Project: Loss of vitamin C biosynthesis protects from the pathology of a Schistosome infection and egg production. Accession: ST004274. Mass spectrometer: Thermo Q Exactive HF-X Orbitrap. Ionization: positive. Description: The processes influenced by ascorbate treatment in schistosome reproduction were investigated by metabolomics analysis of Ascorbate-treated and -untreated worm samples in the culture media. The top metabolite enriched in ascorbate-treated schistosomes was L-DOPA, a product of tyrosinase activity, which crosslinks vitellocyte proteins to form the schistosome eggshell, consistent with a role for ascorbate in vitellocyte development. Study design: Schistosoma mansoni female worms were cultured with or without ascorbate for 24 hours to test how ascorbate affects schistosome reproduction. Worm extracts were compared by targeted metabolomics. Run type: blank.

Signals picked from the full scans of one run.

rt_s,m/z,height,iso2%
815,104.070,1.1e6,-
815,170.092,2.0e5,-
815,193.002,9.3e4,-
815,335.944,8.4e4,-
815,344.227,6.3e4,-
815,157.133,6.1e4,-
815,547.402,5.7e4,-
815,270.147,5.2e4,-
815,212.103,5.1e4,-
815,388.252,5.1e4,-
815,190.071,5.0e4,-
816,240.011,2.3e5,-
816,125.107,1.0e5,-
817,144.927,2.8e5,-
818,462.145,1.3e6,-
818,452.879,2.1e5,-
818,346.981,1.0e5,-
818,448.116,5.9e4,-
818,175.089,5.1e4,-
819,170.096,6.3e4,-
820,124.087,1.9e5,-
820,370.981,6.0e4,-
820,157.097,5.5e4,-
822,221.016,1.1e5,-
823,212.089,9.2e4,-
823,189.073,8.3e4,-
823,212.152,5.7e4,-
825,149.071,5.8e4,-
826,227.060,5.6e5,-
826,100.039,5.1e4,-
827,171.112,1.3e6,-
827,257.932,3.0e5,-
827,145.008,7.9e4,-
827,148.096,6.9e4,-
827,194.997,5.6e4,-
829,299.061,7.2e4,-
829,95.062,6.1e4,-
830,262.887,8.0e4,-
831,118.110,8.8e4,-
832,185.050,1.6e5,-
832,113.090,1.4e5,-
832,212.100,1.1e5,-
832,212.101,1.1e5,-
832,307.017,9.0e4,-
832,516.300,5.1e4,-
833,114.066,1.2e5,-
833,145.097,5.5e4,-
833,119.126,4.8e4,-
834,375.936,2.3e5,-
834,468.853,1.9e5,-
836,114.073,9.1e4,-
836,118.090,6.6e4,-
836,96.922,6.3e4,-
838,236.149,5.1e4,-
839,187.037,1.4e5,-
839,376.898,5.6e4,-
840,126.102,1.7e5,-
840,212.101,1.2e5,-
840,164.091,7.8e4,-
840,129.102,7.7e4,-
840,156.081,7.0e4,-
840,202.180,5.9e4,-
840,116.107,5.6e4,-
840,222.054,4.9e4,-
840,352.970,4.9e4,-
841,190.049,5.1e4,-
841,700.252,4.9e4,-
842,118.084,9.8e4,-
842,122.078,8.1e4,-
842,317.933,7.4e4,-
842,151.096,7.3e4,-
842,150.026,4.8e4,-
844,140.001,8.4e4,-
846,91.054,4.8e5,-
846,314.917,9.8e4,-
846,118.065,6.6e4,-
846,87.055,6.0e4,-
846,199.038,5.5e4,-
846,76.076,5.0e4,-
847,245.071,5.2e4,-
849,162.034,4.9e5,-
849,198.000,2.8e5,-
849,257.967,1.0e5,-
849,138.054,9.0e4,-
849,584.354,6.0e4,-
849,97.065,4.9e4,-
851,171.112,1.5e6,-
851,144.023,2.4e5,-
851,96.044,2.1e5,-
851,124.087,2.1e5,-
851,156.990,6.9e4,-
851,420.317,6.5e4,-
851,257.149,6.3e4,-
851,180.044,5.7e4,-
851,228.063,5.3e4,-
852,204.044,1.0e6,-
852,111.055,4.7e5,-
852,264.011,2.3e5,-
852,128.081,1.5e5,-
852,421.172,7.4e4,-
853,104.070,1.3e6,-
853,104.107,2.6e5,-
853,212.101,1.3e5,-
853,143.039,1.2e5,-
853,197.016,7.2e4,-
853,126.066,5.1e4,-
854,293.988,8.2e4,-
854,296.925,5.6e4,-
855,431.084,1.2e5,-
855,182.190,5.8e4,-
855,518.315,5.4e4,-
856,111.044,6.6e4,-
858,351.936,1.9e5,-
858,280.983,1.1e5,-
858,113.107,9.7e4,-
858,195.122,9.4e4,-
858,225.405,9.3e4,-
858,256.983,9.1e4,-
858,199.107,8.2e4,-
858,150.112,8.1e4,-
858,230.248,6.5e4,-
858,503.375,5.2e4,-
858,263.027,4.9e4,-
859,146.081,2.3e5,-
859,281.967,1.9e5,-
859,124.087,1.9e5,-
859,430.091,8.7e4,-
859,112.050,7.2e4,-
859,140.107,5.3e4,-
860,464.142,2.5e5,-
860,187.037,2.1e5,-
860,390.876,2.0e5,-
860,123.084,2.0e5,-
860,193.001,9.3e4,-
860,438.839,7.1e4,-
860,258.021,7.0e4,-
860,418.892,6.1e4,-
860,94.065,6.1e4,-
860,209.153,5.1e4,-
860,375.902,5.1e4,-
860,297.959,4.9e4,-
861,72.081,9.2e4,-
861,311.944,8.1e4,-
861,94.045,6.8e4,-
861,212.038,6.5e4,-
861,265.007,6.3e4,-
861,122.056,6.2e4,-
861,122.078,6.0e4,-
861,274.993,5.8e4,-
861,552.833,5.0e4,-
862,205.048,6.4e4,-
862,392.872,5.2e4,-
863,374.902,2.5e5,-
863,298.943,2.4e5,-
863,70.065,9.7e4,-
863,339.970,9.3e4,-
863,334.960,8.9e4,-
863,393.947,7.8e4,-
863,367.910,7.4e4,-
863,92.057,5.8e4,-
863,188.092,5.8e4,-
864,194.084,5.4e4,-
864,700.252,4.9e4,-
866,203.060,2.2e5,-
866,101.071,1.1e5,-
866,202.107,8.2e4,-
866,216.011,5.6e4,-
867,222.000,5.8e5,-
867,212.089,1.1e5,-
867,212.101,1.1e5,-
867,155.081,7.7e4,-
867,212.153,7.6e4,-
867,193.133,7.3e4,-
867,95.077,5.9e4,-
868,176.091,4.9e4,-
